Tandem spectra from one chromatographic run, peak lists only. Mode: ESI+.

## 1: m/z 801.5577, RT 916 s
795.5421|65 795.4988|78 795.3900|59 789.5173|53 784.8895|58 778.9904|51 765.3417|52 762.4760|55 758.7381|67 745.1766|89 729.4724|51 718.9163|57 712.4846|56 679.3065|52 640.0735|54 629.0942|57 554.3599|88 533.3490|57 532.9768|53 505.3197|60 496.3393|62 479.5420|52 467.2996|76 449.9715|51 447.2798|62 445.9488|52 438.7743|66 409.2650|100 389.2465|59 319.7110|54 249.1065|62 247.8255|72 233.1741|62 226.8148|63 186.1250|53 117.0895|54

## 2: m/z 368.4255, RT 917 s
368.4235|100 361.1534|9 343.2825|10 341.2317|10 330.3170|10 325.3390|9 321.2042|12 311.0314|9 303.1253|11 293.0749|9 279.1592|12 276.1613|11 268.2648|11 266.1394|11 264.2766|17 264.1504|10 259.1221|10 252.9918|9 238.1543|10 238.0468|14 220.1184|10 210.9995|10 199.0688|10 184.8811|10 180.1010|9 177.9468|10 173.0090|9 169.1021|11 167.0149|8 166.9789|9 164.9432|9 164.1059|11 162.9911|11 159.0039|8 135.0025|9 133.9962|12

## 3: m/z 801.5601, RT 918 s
801.5491|58 798.8453|56 798.7905|57 798.2185|56 779.0082|56 778.2307|58 758.7995|75 758.0760|58 757.9445|59 754.2878|62 749.8446|60 747.4883|67 745.1804|59 744.9385|66 739.7167|66 737.4960|62 728.9736|63 714.2397|59 583.9019|85 544.0292|65 525.3732|83 496.8279|100 496.3253|74 487.8239|62 371.7377|65 371.2323|57 302.6949|57 215.1362|56 210.0898|66 209.1274|62 117.0967|57

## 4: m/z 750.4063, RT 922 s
748.5161|4 747.6941|4 747.5037|4 746.6061|4 741.1780|4 736.2935|5 731.9903|4 713.3788|5 712.3828|27 711.3842|57 710.3802|60 709.3788|100 706.5150|5 610.7211|5 584.8697|5 524.3193|4 520.6618|5 495.8074|5 495.3423|4 494.0099|5 447.2737|5 375.7182|5 368.4321|5 329.8101|4 317.7069|4 132.9866|4

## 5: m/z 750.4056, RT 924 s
738.7151|6 735.6944|7 732.2060|5 730.4837|5 725.4738|6 713.3831|6 712.9419|5 712.3867|27 711.3807|76 710.3812|50 710.2449|5 709.4739|8 709.3812|100 709.2659|5 708.2256|8 679.9450|6 668.4421|6 664.5578|5 616.0545|5 555.3578|5 493.3203|5 469.5450|7 438.2826|5 431.9395|5 425.2689|6 380.2493|5 375.0629|5 337.6856|5 289.1425|5 216.9467|5 200.1202|5

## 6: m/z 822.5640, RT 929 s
822.5597|100 820.8719|14 820.7863|12 820.1991|13 819.4928|16 819.2079|12 811.3603|13 804.1824|14 802.2816|13 783.0182|13 780.0583|13 779.7859|12 779.0247|15 764.5516|13 731.8134|12 699.5192|12 693.3847|15 691.4418|12 676.9026|12 612.3951|11 586.9514|12 581.7291|11 556.8694|11 546.3293|17 525.8329|13 505.3188|11 487.8458|12 453.8177|11 438.2889|14 437.7791|13 409.7881|13 371.2264|15 344.1938|14 273.1598|14 157.1197|11 148.9782|12

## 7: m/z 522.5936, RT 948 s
522.5927|100 473.9663|11 454.9961|9 438.1446|10 421.0147|11 401.1870|11 388.1873|8 385.1735|16 367.8130|11 357.1512|13 341.2345|8 328.9035|10 321.6637|9 311.1254|8 307.1399|10 292.0801|12 269.7948|10 267.9543|11 263.0511|9 253.0988|8 238.9960|10 223.1727|10 220.9440|15 215.0014|10 212.8386|9 188.9128|12 187.0328|10 184.8915|8 184.0023|14 177.0052|9 174.9985|10 168.0087|8 145.0974|8 143.9538|11 114.0981|11 109.1030|13

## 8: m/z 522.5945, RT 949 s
522.5927|100 519.2366|13 477.8480|9 466.4962|10 440.9864|10 437.9450|9 418.9838|9 386.1747|19 385.1744|13 363.2132|10 359.1170|10 357.1456|19 353.9612|9 353.0519|11 347.9697|9 343.1197|12 335.0208|12 334.9771|9 317.0511|9 306.0911|9 302.8338|12 300.9595|11 287.1288|9 286.8456|12 270.3109|16 267.0821|13 261.8326|11 248.0928|9 230.9668|9 220.9485|10 219.1211|10 219.0121|11 184.0672|9 162.9019|13 126.0407|14 115.9616|9

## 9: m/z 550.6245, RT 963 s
550.6284|100 548.3679|16 547.3849|12 530.2051|11 529.9257|12 505.2375|11 435.1590|11 419.0898|11 413.2312|12 400.2750|13 386.1747|15 385.1812|11 355.0667|13 354.1148|12 344.9950|13 343.2296|13 338.9409|12 333.9944|11 329.8609|12 315.9747|12 315.9429|22 302.9966|12 285.9295|18 280.9973|12 253.2161|14 244.9961|15 243.9940|11 239.0516|11 226.0421|12 211.2102|14 211.0685|12 186.9731|13 182.1175|16 141.1453|14 107.9689|14 90.9719|16

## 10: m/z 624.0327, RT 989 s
622.0282|100 558.0137|4 540.0043|11 477.9879|6

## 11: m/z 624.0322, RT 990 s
622.0281|100 558.0150|5 540.0049|11 477.9878|5

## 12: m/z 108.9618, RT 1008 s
100.2493|24 98.9614|100 98.9425|20 95.9563|14

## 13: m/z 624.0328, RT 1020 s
622.0278|100 540.0039|11 477.9879|5

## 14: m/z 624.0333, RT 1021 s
622.0299|100 558.0164|5 540.0056|12 477.9901|5

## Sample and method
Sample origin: Homo sapiens
Acquired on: maXis
Material: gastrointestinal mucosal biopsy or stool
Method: aqueous extract, maXis
Project: Human dataset
